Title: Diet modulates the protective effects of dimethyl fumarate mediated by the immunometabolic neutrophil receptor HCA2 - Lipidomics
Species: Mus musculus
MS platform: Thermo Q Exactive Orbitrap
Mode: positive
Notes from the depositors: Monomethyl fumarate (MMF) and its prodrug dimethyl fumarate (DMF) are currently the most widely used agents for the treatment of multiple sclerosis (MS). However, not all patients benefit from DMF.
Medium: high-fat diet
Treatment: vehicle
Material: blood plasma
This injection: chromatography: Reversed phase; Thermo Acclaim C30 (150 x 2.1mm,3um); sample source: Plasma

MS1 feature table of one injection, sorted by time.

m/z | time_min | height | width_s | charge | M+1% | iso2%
1991.8121 | 22.07 | 1.0e6 | 9 | - | - | -
589.5914 | 22.07 | 8.1e5 | 9 | - | - | -
974.9107 | 22.13 | 7.9e6 | 15 | 1 | 71 | -
927.8754 | 22.13 | 5.6e6 | 15 | 1 | 61 | -
1000.9264 | 22.13 | 4.6e6 | 12 | 1 | 72 | -
605.5510 | 22.13 | 4.3e6 | 17 | - | - | -
901.8597 | 22.13 | 4.2e6 | 17 | - | - | -
994.9174 | 22.13 | 4.0e6 | 9 | 1 | 69 | -
922.8793 | 22.13 | 3.0e6 | 20 | 1 | 66 | -
672.6398 | 22.13 | 1.8e6 | 23 | - | - | -
865.7998 | 22.13 | 1.5e6 | 12 | - | - | -
999.8716 | 22.13 | 1.2e6 | 12 | - | - | -
903.8669 | 22.13 | 1.1e6 | 12 | - | - | -
563.5772 | 22.13 | 7.8e5 | 9 | - | - | -
871.8103 | 22.18 | 1.0e7 | 11 | 1 | 58 | -
1352.2200 | 22.18 | 1.2e6 | 15 | 1 | 95 | -
1550.4378 | 22.18 | 1.1e6 | 11 | - | - | -
1524.4213 | 22.18 | 7.6e5 | 11 | 1 | 70 | -
552.5073 | 22.18 | 7.5e5 | 11 | - | - | -
580.5397 | 22.18 | 6.9e5 | 14 | - | - | -
1576.4550 | 22.18 | 6.7e5 | 11 | 1 | 107 | -
622.6220 | 22.22 | 7.8e6 | 11 | - | - | -
967.8672 | 22.22 | 5.7e6 | 14 | - | - | -
848.8441 | 22.22 | 1.8e6 | 11 | 1 | 42 | -
874.8586 | 22.22 | 1.5e6 | 14 | - | - | -
701.6213 | 22.22 | 1.5e6 | 14 | 1 | 54 | -
1040.9593 | 22.22 | 1.3e6 | 17 | - | - | -
853.8003 | 22.22 | 8.9e5 | 11 | - | - | -
900.8750 | 22.22 | 7.4e5 | 11 | - | - | -
879.8156 | 22.22 | 6.3e5 | 14 | - | - | -
944.8505 | 22.22 | 5.4e5 | 17 | - | - | -
690.6474 | 22.22 | 4.1e5 | 11 | - | - | -
1546.4924 | 22.22 | 3.8e5 | 11 | - | - | -
1001.8861 | 22.22 | 3.8e5 | 22 | 1 | 71 | -
1014.9431 | 22.27 | 8.8e6 | 11 | 1 | 71 | -
936.8965 | 22.27 | 7.9e6 | 11 | 1 | 63 | 23
1349.2808 | 22.27 | 6.1e6 | 11 | 1 | 102 | 58
993.8828 | 22.27 | 4.7e6 | 14 | 1 | 60 | -
1354.2362 | 22.27 | 3.0e6 | 14 | 1 | 99 | 58
911.8414 | 22.27 | 1.8e6 | 14 | 1 | 64 | -
1979.8136 | 22.27 | 1.8e6 | 26 | - | - | -
2006.8459 | 22.27 | 1.7e6 | 11 | 1 | 148 | 102
958.9183 | 22.27 | 1.7e6 | 14 | 1 | 69 | -
633.6178 | 22.27 | 1.5e6 | 11 | 1 | 50 | -
1019.8989 | 22.27 | 1.3e6 | 14 | 1 | 63 | -
1067.9795 | 22.27 | 9.0e5 | 8 | - | - | -
822.8280 | 22.27 | 7.6e5 | 11 | 1 | 61 | -
661.6482 | 22.27 | 5.2e5 | 11 | - | - | -
1363.2917 | 22.27 | 4.4e5 | 20 | - | - | -
1988.8842 | 22.27 | 4.1e5 | 11 | - | - | -
659.6336 | 22.27 | 3.4e5 | 14 | - | - | -
907.7751 | 22.27 | 3.4e5 | 165 | - | - | -
383.3318 | 22.27 | 3.1e5 | 95 | - | - | -
1368.2544 | 22.27 | 2.5e5 | 11 | 1 | 125 | -
1306.2424 | 22.31 | 1.0e7 | 11 | 1 | 102 | -
670.6503 | 22.31 | 1.0e7 | 11 | 1 | 46 | -
675.6056 | 22.31 | 4.1e6 | 11 | 1 | 47 | -
906.8863 | 22.31 | 3.8e6 | 14 | 1 | 64 | -
932.9022 | 22.31 | 2.8e6 | 14 | 1 | 66 | -
1974.8729 | 22.31 | 2.6e6 | 11 | - | - | -
607.6028 | 22.31 | 2.2e6 | 11 | 1 | 52 | -
880.8696 | 22.31 | 1.9e6 | 14 | 1 | 58 | -
996.9313 | 22.31 | 1.4e6 | 23 | 1 | 76 | -
885.8258 | 22.31 | 1.1e6 | 14 | - | - | -
1949.8599 | 22.31 | 1.0e6 | 17 | - | - | -
914.8941 | 22.31 | 7.4e5 | 11 | - | - | -
1348.1900 | 22.31 | 5.9e5 | 17 | 1 | 97 | 79
716.6335 | 22.31 | 4.2e5 | 11 | - | - | -
493.4805 | 22.31 | 2.8e5 | 870 | - | - | -
339.1551 | 22.31 | 2.3e5 | 93 | - | - | -
1263.1891 | 22.36 | 7.0e6 | 11 | - | - | -
673.6500 | 22.36 | 5.8e6 | 11 | 1 | 49 | -
976.9269 | 22.36 | 2.9e6 | 14 | 1 | 60 | 23
929.8902 | 22.36 | 2.7e6 | 14 | 1 | 68 | -
862.8599 | 22.36 | 2.6e6 | 11 | 1 | 63 | 20
998.9477 | 22.36 | 2.1e6 | 14 | 1 | 69 | -
1002.9430 | 22.36 | 2.1e6 | 14 | 1 | 67 | -
888.8758 | 22.36 | 1.9e6 | 14 | 1 | 68 | -
950.9119 | 22.36 | 1.5e6 | 14 | 1 | 58 | -
1028.9591 | 22.36 | 9.4e5 | 14 | 1 | 77 | -
867.8159 | 22.36 | 8.4e5 | 14 | 1 | 58 | -
635.6339 | 22.36 | 8.1e5 | 14 | 1 | 45 | -
1604.4879 | 22.36 | 8.0e5 | 14 | 1 | 109 | -
893.8316 | 22.36 | 6.3e5 | 11 | - | - | -
1268.1442 | 22.36 | 6.1e5 | 11 | 1 | 104 | -
1003.9026 | 22.36 | 5.7e5 | 14 | - | - | -
701.6822 | 22.36 | 4.5e5 | 11 | - | - | -
1990.9065 | 22.36 | 4.4e5 | 11 | - | - | -
1092.9906 | 22.36 | 3.8e5 | 14 | 1 | 72 | -
823.5152 | 22.36 | 2.7e5 | 71 | - | - | -
659.5988 | 22.36 | 2.6e5 | 11 | - | - | -
786.6040 | 22.36 | 2.5e5 | 71 | - | - | -
338.3426 | 22.36 | 2.3e5 | 134 | - | - | -
951.8734 | 22.41 | 1.2e7 | 14 | 1 | 67 | 23
972.9334 | 22.41 | 1.1e7 | 14 | 1 | 69 | -
977.8886 | 22.41 | 4.3e6 | 17 | 1 | 72 | -
675.6649 | 22.41 | 2.5e6 | 14 | 1 | 47 | -
1342.2374 | 22.41 | 1.3e6 | 11 | 1 | 120 | 78
1212.9938 | 22.41 | 1.2e6 | 12 | 1 | 89 | -
1338.2853 | 22.41 | 1.1e6 | 11 | 1 | 54 | -
